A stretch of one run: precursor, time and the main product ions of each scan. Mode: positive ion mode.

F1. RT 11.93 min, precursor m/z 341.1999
large [30-100%]: 341.201 | medium [5-30%]: 167.981 209.063 339.184 339.337

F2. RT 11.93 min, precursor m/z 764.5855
large [30-100%]: 764.585 | medium [5-30%]: 416.312 480.306 481.311 628.561 629.569 700.587 701.596 761.581 762.596 | small [0-5%]: 226.935 358.303 418.317 482.317 649.470 659.576 702.596 760.586

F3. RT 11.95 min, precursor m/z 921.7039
large [30-100%]: 921.705 | medium [5-30%]: 537.222 645.272 | small [0-5%]: 310.271 538.229 539.240 581.230 613.238 614.231 622.280 625.214 639.281 640.291 646.272 647.287 918.582 918.685 919.588

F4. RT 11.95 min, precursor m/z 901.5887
large [30-100%]: 591.259 592.264 623.284 901.587 | medium [5-30%]: 531.237 559.230 563.264 564.266 593.267 622.277 624.290 625.292 869.563 870.561 | small [0-5%]: 532.237 560.239 590.254

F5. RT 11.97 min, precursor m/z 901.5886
large [30-100%]: 591.260 592.262 623.288 901.588 | medium [5-30%]: 531.237 559.229 563.263 564.268 593.267 622.278 624.290 869.562 870.562 | small [0-5%]: 532.238 560.239 590.253 625.293 871.568

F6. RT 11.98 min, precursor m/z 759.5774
large [30-100%]: 759.577 | medium [5-30%]: 647.451 | small [0-5%]: 123.020 203.163 349.193 350.186 375.242 391.217 535.322 536.323 648.454 649.459 650.464 700.594 756.600 757.326 757.584 757.657

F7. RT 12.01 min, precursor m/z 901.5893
large [30-100%]: 591.261 592.264 623.286 901.593 | medium [5-30%]: 531.236 559.232 563.263 564.269 593.264 622.283 624.289 869.566 870.561 | small [0-5%]: 532.237 590.256 625.285

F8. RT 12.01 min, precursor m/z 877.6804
large [30-100%]: 877.679 | medium [5-30%]: 811.464 | small [0-5%]: 97.076 197.058 251.109 309.273 335.174 415.202 594.279 595.276 596.285 743.626 811.406 812.485 873.596 874.592 875.565 875.638

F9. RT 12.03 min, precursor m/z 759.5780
large [30-100%]: 759.577 | medium [5-30%]: 647.449 | small [0-5%]: 349.192 350.193 362.238 375.231 447.282 517.313 535.325 536.324 648.458 649.458 756.453 756.516 756.587 757.388 757.584 757.671

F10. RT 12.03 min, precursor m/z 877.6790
large [30-100%]: 877.679 | small [0-5%]: 224.187 309.276 310.272 535.263 594.282 595.283 743.613 811.461 812.473 813.473 831.521 874.646 874.694 875.614

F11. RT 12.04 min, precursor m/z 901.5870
large [30-100%]: 591.259 592.262 623.285 901.588 | medium [5-30%]: 531.239 559.232 563.262 564.268 593.268 622.283 624.290 869.564 870.571 | small [0-5%]: 226.937 532.239 590.265

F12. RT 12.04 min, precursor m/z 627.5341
large [30-100%]: 627.532 | small [0-5%]: 84.998 90.952 124.066 144.080 181.065 226.938 229.069 295.146 297.195 325.208 559.134 599.538 624.027 624.524 625.299 625.355 625.549

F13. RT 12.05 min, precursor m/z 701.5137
large [30-100%]: 293.125 701.515 | medium [5-30%]: 294.129 359.287 | small [0-5%]: 226.937

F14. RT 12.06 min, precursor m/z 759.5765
large [30-100%]: 759.578 | medium [5-30%]: 647.450 | small [0-5%]: 158.948 189.145 226.935 349.190 409.377 447.274 469.271 517.303 535.325 536.324 627.531 648.452 649.458 756.547 756.612 757.590

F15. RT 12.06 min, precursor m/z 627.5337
large [30-100%]: 627.533 | small [0-5%]: 84.999 158.944 207.083 216.910 226.935 297.194 352.986 355.061 355.180 358.197 599.535 624.028 624.510 624.663 625.300 625.432 625.568

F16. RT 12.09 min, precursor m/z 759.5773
large [30-100%]: 759.578 | medium [5-30%]: 647.452 648.453 757.574 | small [0-5%]: 216.908 226.936 311.262 349.190 423.192 437.185 469.263 535.323 536.325 628.569 649.465 689.499 756.529 756.586

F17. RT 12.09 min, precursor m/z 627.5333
large [30-100%]: 627.532 | medium [5-30%]: 90.949 99.019 158.945 226.938 311.222 325.206 355.177 624.030 624.533 625.290 | small [0-5%]: 84.999 123.018 200.938 257.230 309.159 625.430 625.513

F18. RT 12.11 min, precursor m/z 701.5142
large [30-100%]: 293.125 701.515 | medium [5-30%]: 226.936 294.131 317.164 359.286 360.288 699.537 | small [0-5%]: 158.943 319.177 698.378 698.590

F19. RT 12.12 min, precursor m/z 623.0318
large [30-100%]: 540.003 623.031 | medium [5-30%]: 289.938 331.944 393.964 413.973 415.965 455.984 457.982 475.990 477.987 541.005 558.013 | small [0-5%]: 287.939 291.926 329.949 351.956

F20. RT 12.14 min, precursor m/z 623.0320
large [30-100%]: 540.004 623.033 | medium [5-30%]: 331.947 393.966 413.973 415.966 455.983 457.978 475.991 477.985 541.010 558.015 | small [0-5%]: 289.932 333.940 351.948 353.944 373.959

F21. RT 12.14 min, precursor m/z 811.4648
large [30-100%]: 811.464 | medium [5-30%]: 555.217 583.251 | small [0-5%]: 90.948 184.054 273.169 288.983 301.205 556.223 557.216 584.252 743.627 744.624 808.611 808.687 809.453 809.554 809.683

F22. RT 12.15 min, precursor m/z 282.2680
large [30-100%]: 240.254 | medium [5-30%]: 83.057 95.059 238.858 241.260 282.265 | small [0-5%]: 128.120 151.124 159.097 223.082 238.235

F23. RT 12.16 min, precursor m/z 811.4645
large [30-100%]: 811.464 | medium [5-30%]: 555.218 583.250 | small [0-5%]: 184.057 270.974 288.987 329.015 336.918 361.267 556.217 584.252 585.250 689.494 743.632 808.677 809.438 809.558 809.672

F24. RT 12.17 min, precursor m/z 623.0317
large [30-100%]: 540.005 623.032 | medium [5-30%]: 331.944 351.952 393.965 413.970 415.966 455.982 457.977 475.990 477.986 541.005 558.015 | small [0-5%]: 289.931 290.915 291.927 478.989

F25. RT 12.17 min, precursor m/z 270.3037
large [30-100%]: 186.204 270.304 | medium [5-30%]: 187.208 226.238 | small [0-5%]: 83.057 102.101 111.091 114.102 128.119 148.066 149.051 170.172 184.189 211.078 227.208 227.239 230.127 268.255

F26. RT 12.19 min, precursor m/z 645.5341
large [30-100%]: 264.256 280.252 502.495 503.499 520.506 521.509 | medium [5-30%]: 256.251 262.241 265.260 281.256 500.480 501.483 504.501 518.491 519.495 522.516 627.523 | small [0-5%]: 263.245

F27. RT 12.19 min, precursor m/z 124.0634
large [30-100%]: 83.032 124.063 | medium [5-30%]: 107.033 107.047 122.072 | small [0-5%]: 64.896 77.010 84.034 106.041 108.029

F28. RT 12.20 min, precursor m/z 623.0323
large [30-100%]: 477.987 540.005 558.015 623.031 | medium [5-30%]: 311.936 331.946 333.943 351.954 353.948 393.967 413.972 415.968 455.983 457.980 475.990 541.008 | small [0-5%]: 289.932 329.949

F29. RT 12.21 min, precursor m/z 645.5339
large [30-100%]: 264.256 280.252 500.479 502.496 503.499 518.492 520.507 521.510 | medium [5-30%]: 121.077 256.251 262.240 265.260 281.255 501.481 504.502 519.493 522.515 | small [0-5%]: 263.245

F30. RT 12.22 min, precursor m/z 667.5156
large [30-100%]: 147.992 542.490 560.500 667.516 | medium [5-30%]: 129.980 226.936 540.474 541.477 543.494 558.483 559.483 561.504 665.501 | small [0-5%]: 158.944 502.492 544.499 562.513

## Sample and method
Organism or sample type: Lobophytum sp.
Acquired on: maXis
Study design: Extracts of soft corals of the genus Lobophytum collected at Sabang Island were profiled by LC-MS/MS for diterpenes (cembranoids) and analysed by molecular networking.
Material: soft coral extract
Dataset: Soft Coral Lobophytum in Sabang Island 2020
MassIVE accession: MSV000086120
